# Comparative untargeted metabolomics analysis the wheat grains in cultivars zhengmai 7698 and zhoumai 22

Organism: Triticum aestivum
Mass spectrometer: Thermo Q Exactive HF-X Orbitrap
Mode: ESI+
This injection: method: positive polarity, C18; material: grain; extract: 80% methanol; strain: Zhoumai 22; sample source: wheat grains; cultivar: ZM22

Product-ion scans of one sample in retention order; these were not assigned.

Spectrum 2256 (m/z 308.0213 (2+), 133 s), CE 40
58.996 <73>,
76.022 <945>,
84.045 <429>,
116.017 <257>,
130.050 <209>,
142.032 <130>,
144.011 <186>,
156.997 <30>,
162.022 <573>,
170.027 <58>,
179.049 <1000>,
187.054 <47>,
189.005 <40>,
212.008 <126>,
215.048 <33>,
216.570 <65>,
218.869 <44>,
233.059 <292>,
245.058 <59>,
276.873 <33>,
291.065 <49>

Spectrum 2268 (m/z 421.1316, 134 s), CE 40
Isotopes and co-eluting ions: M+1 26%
67.935 <18>,
72.938 <36>,
130.979 <41>,
132.958 <25>,
149.961 <24>,
161.961 <20>,
180.888 <23>,
220.025 <87>,
220.920 <21>,
259.079 <54>,
300.963 <19>,
358.913 <22>,
421.131 <1000>

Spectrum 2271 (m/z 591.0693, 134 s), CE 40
176.969 <213>,
188.971 <175>,
200.971 <166>,
216.768 <1000>,
236.991 <315>,
279.000 <726>,
300.963 <282>,
308.976 <160>,
309.013 <165>,
399.043 <144>,
411.009 <186>,
429.019 <299>,
453.868 <141>,
455.749 <122>

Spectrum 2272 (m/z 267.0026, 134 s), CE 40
124.991 <48>,
136.062 <1000>,
143.001 <51>,
161.013 <35>,
216.749 <32>,
248.993 <44>,
267.004 <37>

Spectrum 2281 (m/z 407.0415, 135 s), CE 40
54.896 <81>,
58.084 <72>,
73.030 <71>,
101.009 <190>,
117.040 <332>,
119.019 <226>,
127.024 <407>,
135.050 <88>,
137.183 <89>,
145.035 <1000>,
146.036 <89>,
157.072 <164>,
159.051 <121>,
164.050 <86>,
169.035 <112>,
171.014 <155>,
185.066 <206>,
189.025 <244>,
195.051 <431>,
201.063 <97>,
211.046 <137>,
213.062 <286>,
215.017 <826>,
215.959 <553>,
215.984 <170>,
229.056 <126>,
239.041 <169>,
257.050 <255>,
283.030 <171>,
300.948 <103>,
300.979 <109>,
301.041 <312>,
371.008 <181>,
389.018 <275>

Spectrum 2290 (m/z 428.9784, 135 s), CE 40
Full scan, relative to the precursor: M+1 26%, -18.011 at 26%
102.971 <280>,
116.966 <513>,
137.065 <264>,
156.998 <867>,
160.974 <257>,
182.978 <1000>,
223.009 <619>,
225.025 <278>,
236.999 <366>,
248.989 <464>,
251.003 <271>,
269.016 <277>,
300.970 <482>,
320.973 <282>,
366.974 <373>,
384.987 <795>,
414.268 <232>

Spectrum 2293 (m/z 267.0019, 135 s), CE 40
136.062 <1000>,
143.001 <38>

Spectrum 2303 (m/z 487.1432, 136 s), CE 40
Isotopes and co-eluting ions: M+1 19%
216.178 <358>,
272.180 <33>,
300.946 <61>,
300.981 <64>,
335.010 <39>,
347.094 <51>,
487.142 <1000>

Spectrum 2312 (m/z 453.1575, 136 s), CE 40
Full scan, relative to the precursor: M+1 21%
72.958 <20>,
162.047 <23>,
220.196 <73>,
220.221 <43>,
254.893 <21>,
291.108 <39>,
300.971 <40>,
453.158 <1000>

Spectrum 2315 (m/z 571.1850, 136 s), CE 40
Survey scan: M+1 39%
61.908 <47>,
74.956 <44>,
136.856 <43>,
216.838 <112>,
216.864 <294>,
300.945 <58>,
300.977 <70>,
307.098 <129>,
571.184 <1000>

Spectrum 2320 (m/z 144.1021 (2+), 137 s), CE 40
84.960 <995>,
105.288 <266>,
117.345 <245>,
187.734 <256>,
219.946 <1000>

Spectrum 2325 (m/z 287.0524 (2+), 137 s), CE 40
54.777 <110>,
55.935 <131>,
62.368 <130>,
69.034 <137>,
70.065 <152>,
81.034 <159>,
85.029 <299>,
97.029 <327>,
98.976 <170>,
119.018 <204>,
124.039 <133>,
127.039 <335>,
128.023 <141>,
145.050 <183>,
170.997 <172>,
174.017 <228>,
186.991 <139>,
197.021 <145>,
206.027 <533>,
217.751 <163>,
217.777 <809>,
287.054 <1000>,
291.004 <232>,
294.902 <153>,
300.961 <285>,
309.009 <133>,
411.043 <208>,
415.466 <123>,
420.505 <128>
